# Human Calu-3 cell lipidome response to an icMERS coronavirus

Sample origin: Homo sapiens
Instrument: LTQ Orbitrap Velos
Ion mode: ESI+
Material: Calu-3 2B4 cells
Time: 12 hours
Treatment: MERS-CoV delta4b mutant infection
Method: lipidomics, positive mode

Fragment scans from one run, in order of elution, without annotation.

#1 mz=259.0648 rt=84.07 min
# MAJOR (over 40%)
157.0451; 199.0824; 217.0608; 231.0675; 241.1980; 242.1822
# MODERATE (10 to 40%)
128.1098; 148.9923; 159.0277; 174.1668; 175.0988; 176.9627; 185.1441; 199.9730; 201.1386; 203.2097; 213.1424; 215.1817; 216.1355; 224.1568
# MINOR (up to 10%)
85.0697; 123.0720

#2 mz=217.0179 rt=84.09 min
# MAJOR (over 40%)
154.9806; 157.0328; 173.0409; 198.9659
# MODERATE (10 to 40%)
147.0623; 157.9823; 175.1246
# MINOR (up to 10%)
110.9926; 127.0207; 132.9444; 139.1050; 145.0635; 158.9810; 160.0173; 171.0728; 174.1295; 179.0611; 180.9159; 183.0721; 185.0237; 189.0957; 200.1328

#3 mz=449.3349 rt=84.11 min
# MAJOR (over 40%)
291.1140; 389.1067; 431.3354; 432.3454
# MODERATE (10 to 40%)
85.0632; 141.0208; 142.1399; 289.3118; 290.2135; 308.2390; 309.1266; 391.1313; 392.2107; 406.2247; 414.2350; 433.2189
# MINOR (up to 10%)
86.0876; 99.0797; 333.3568; 367.2238; 390.1216; 407.3350

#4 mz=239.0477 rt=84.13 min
# MAJOR (over 40%)
116.9680; 138.0005; 162.0005; 179.0270; 180.9951; 197.0411
# MODERATE (10 to 40%)
117.9711; 138.9846; 182.1539; 196.0396
# MINOR (up to 10%)
118.9745; 120.9733; 124.1126; 156.0110; 163.9688; 164.1436; 180.0111; 181.0840; 195.0359; 196.1706; 221.2027; 222.1857

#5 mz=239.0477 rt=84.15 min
# MAJOR (over 40%)
179.0165; 197.0741
# MODERATE (10 to 40%)
133.0670; 196.1558; 221.1783
# MINOR (up to 10%)
89.1122; 123.1299; 151.1873; 177.1202; 180.0895; 181.1643; 182.1355; 195.1158; 203.2377; 222.1181

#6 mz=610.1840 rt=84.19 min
# MAJOR (over 40%)
355.0702
# MODERATE (10 to 40%)
149.0449; 221.0844; 266.9991; 281.0512; 285.0098; 299.0619; 400.9847
# MINOR (up to 10%)
147.0657; 239.0952; 326.9658; 344.9770; 415.0371; 418.9953; 489.0562

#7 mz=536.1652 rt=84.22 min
# MAJOR (over 40%)
149.0450; 281.0514; 299.0620; 415.0371
# MODERATE (10 to 40%)
147.0658; 221.0846; 223.0639; 326.9661; 341.0178; 344.9768; 359.0288
# MINOR (up to 10%)
167.0556; 225.0434; 239.0954; 355.0711; 503.1084

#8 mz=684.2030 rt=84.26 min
# MAJOR (over 40%)
149.0448; 221.0844; 341.0176; 359.0286
# MODERATE (10 to 40%)
147.0658; 207.0326; 225.0429; 239.0951; 266.9990; 281.0512; 285.0096; 299.0616; 355.0701; 400.9845
# MINOR (up to 10%)
167.0557; 223.0638; 324.9866; 418.9953; 429.0892; 475.0021; 569.4054

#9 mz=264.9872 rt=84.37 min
# MAJOR (over 40%)
222.9769; 223.9782; 264.9871
# MODERATE (10 to 40%)
224.9790
# MINOR (up to 10%)
221.9926; 247.2416

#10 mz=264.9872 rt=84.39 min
# MAJOR (over 40%)
247.1797
# MODERATE (10 to 40%)
205.0736
# MINOR (up to 10%)
81.0811; 109.1167; 111.0929; 123.0728; 125.1224; 135.0927; 137.0983; 173.2185; 177.1617; 179.1841; 183.2074; 191.1454; 209.1531; 219.1617; 221.1472; 222.2090; 223.1216; 228.9333; 246.2099; 248.2031

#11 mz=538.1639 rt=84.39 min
# MAJOR (over 40%)
149.0449; 281.0513; 282.0518; 283.0484; 299.0616; 301.0592; 417.0351
# MODERATE (10 to 40%)
147.0657; 151.0417; 221.0848; 223.0660; 282.2799; 300.0621; 328.9633; 343.0150; 346.9741; 361.0258; 415.0368; 416.0371
# MINOR (up to 10%)
150.0437; 341.0175; 419.8537

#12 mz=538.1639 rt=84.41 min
# MAJOR (over 40%)
521.0911
# MODERATE (10 to 40%)
505.1220
# MINOR (up to 10%)
281.0654; 281.9987; 282.9841; 298.9441; 519.5670

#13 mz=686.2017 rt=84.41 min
# MAJOR (over 40%)
149.0449; 221.0846; 225.0431; 341.0173; 342.0174; 343.0160; 359.0287; 361.0261
# MODERATE (10 to 40%)
147.0657; 207.0326; 223.0782; 227.0392; 239.0952; 266.9990; 281.0507; 285.0097; 287.0060; 299.0623; 355.0690; 357.0671; 360.0290; 402.9843

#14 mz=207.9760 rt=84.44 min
# MAJOR (over 40%)
207.9761
# MINOR (up to 10%)
97.8559; 102.1176; 106.1377; 138.0002; 166.0874; 166.9439; 190.0828; 190.1600

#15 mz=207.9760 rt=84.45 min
# MAJOR (over 40%)
165.0420; 165.9861; 167.0522; 190.1266; 193.0400
# MODERATE (10 to 40%)
110.0239; 116.0666; 137.0381; 148.1608; 149.1748; 149.9480; 170.0876; 173.1062; 179.0650; 180.1349
# MINOR (up to 10%)
83.9770; 98.1358; 128.0190; 167.9037

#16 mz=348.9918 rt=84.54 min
# MAJOR (over 40%)
331.2547
# MODERATE (10 to 40%)
195.1445; 205.0673; 261.2429; 266.9963; 289.2617; 291.0375; 305.3189; 313.2764; 347.3218
# MINOR (up to 10%)
148.9427; 151.1695; 165.0641; 227.9392; 237.2861; 265.2147; 272.9604; 295.3217; 303.2453; 319.2998; 321.3329; 341.0013

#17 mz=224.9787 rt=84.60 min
# MAJOR (over 40%)
207.0848
# MODERATE (10 to 40%)
151.1418; 165.0456; 179.1504; 208.1608; 209.1249
# MINOR (up to 10%)
109.1196; 123.0983; 123.9857; 125.1434; 149.1062; 155.1469; 160.9183; 164.1085; 167.0405; 168.1247; 169.0282; 180.2041; 182.2283; 190.0976; 196.1398; 197.1255

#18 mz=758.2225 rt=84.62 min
# MAJOR (over 40%)
184.0734; 281.0510; 341.0177
# MODERATE (10 to 40%)
147.0659; 149.0450; 221.0843; 225.0423; 299.0616; 355.0702; 359.0291; 415.0368
# MINOR (up to 10%)
167.0550; 207.0321; 239.0954; 267.0009; 276.7573; 285.0097; 326.9658; 344.9753; 423.4172; 429.0879; 536.6486

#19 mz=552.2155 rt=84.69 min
# MAJOR (over 40%)
534.6345; 535.2866
# MODERATE (10 to 40%)
221.0934; 296.2774; 352.3676; 371.1485; 445.2254; 470.3900; 492.2646; 496.3484
# MINOR (up to 10%)
223.0533; 240.1801; 270.2650; 295.1374; 297.1868; 369.1053; 370.0978; 444.5176; 467.3054; 495.4537; 519.2843; 533.6982

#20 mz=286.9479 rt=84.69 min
# MAJOR (over 40%)
104.9921
# MODERATE (10 to 40%)
177.0676
# MINOR (up to 10%)
96.8549; 137.9771; 204.9578; 205.0452

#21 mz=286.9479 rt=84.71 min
# MAJOR (over 40%)
104.9937
# MODERATE (10 to 40%)
177.0043; 205.0756; 213.1558; 227.1057; 245.1323; 269.2569; 270.1613
# MINOR (up to 10%)
155.1156; 160.9563; 188.1310; 192.1700; 198.2086; 203.0605; 226.1981; 228.2053; 229.1073; 237.2713; 244.0382; 252.2717; 255.2330; 259.2074

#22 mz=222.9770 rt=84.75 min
# MAJOR (over 40%)
205.1043; 207.0966
# MODERATE (10 to 40%)
163.0569; 165.0715; 177.0749; 181.1231; 182.0227; 208.9030
# MINOR (up to 10%)
82.0416; 96.1195; 113.0996; 121.1150; 123.1251; 135.1247; 153.0847; 154.0204; 162.0853; 164.0664; 167.1254; 187.1609; 195.1455; 206.1255

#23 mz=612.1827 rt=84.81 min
# MAJOR (over 40%)
355.0940; 357.0554
# MODERATE (10 to 40%)
356.0873
# MINOR (up to 10%)
221.0429; 223.0850; 281.0539; 283.0765; 371.1602; 373.0987; 579.1553; 595.0212

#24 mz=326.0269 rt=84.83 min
# MAJOR (over 40%)
224.9790; 266.9895
# MODERATE (10 to 40%)
266.0055
# MINOR (up to 10%)
222.9943; 223.9782; 233.0361

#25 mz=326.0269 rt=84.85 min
# MAJOR (over 40%)
265.9807; 266.9727; 308.2441
# MODERATE (10 to 40%)
309.2627
# MINOR (up to 10%)
154.0681; 181.0778; 224.1107; 238.1872; 244.0835; 251.0982; 252.2057; 263.1212; 265.1129; 268.0909; 272.1867; 280.2694; 281.9124; 283.2125; 283.9265; 284.8938; 291.2470; 307.2759

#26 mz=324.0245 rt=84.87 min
# MAJOR (over 40%)
264.0192; 265.0410; 306.2072; 307.1617
# MODERATE (10 to 40%)
179.9709; 266.1066; 267.1675; 305.2399
# MINOR (up to 10%)
165.1682; 207.1049; 221.0443; 222.1087; 225.1533; 235.1282; 236.1254; 237.1670; 239.1358; 261.3201; 268.2539; 282.1341; 283.0298; 295.3229

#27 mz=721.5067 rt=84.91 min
# MAJOR (over 40%)
597.5502; 661.5664; 703.7264
# MODERATE (10 to 40%)
184.0713; 207.0743; 293.1031; 327.2724; 410.3293; 561.8488; 565.4041; 575.6533; 580.5932; 591.5624; 636.5466; 637.2486; 639.3089; 662.4377; 663.6493; 664.4238; 677.3818; 703.0396; 704.6594

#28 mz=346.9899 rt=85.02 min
# MAJOR (over 40%)
265.0453; 329.2581
# MODERATE (10 to 40%)
137.1508; 186.9702; 197.0891; 205.0732; 235.1869; 275.1866; 283.1071; 285.3445; 286.1223; 287.1640; 289.1461; 290.0531; 291.3300; 305.3452; 306.0072; 311.2925; 330.2062
# MINOR (up to 10%)
107.9012; 123.0042; 336.0166

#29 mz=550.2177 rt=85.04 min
# MAJOR (over 40%)
221.0845
# MODERATE (10 to 40%)
147.0659; 149.0449; 207.0325; 225.0430; 239.0952; 281.0509; 295.1031; 299.0620; 369.1207
# MINOR (up to 10%)
95.0845; 167.0561; 313.1167; 341.0197; 355.0705

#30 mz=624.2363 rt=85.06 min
# MAJOR (over 40%)
221.0843; 225.0430
# MODERATE (10 to 40%)
149.0448; 207.0322; 239.0951; 281.0510; 295.1029; 299.0623; 369.1200
# MINOR (up to 10%)
147.0653; 167.0553; 195.0222; 209.0105; 285.0040; 313.1113; 341.0230; 355.0699; 359.0285
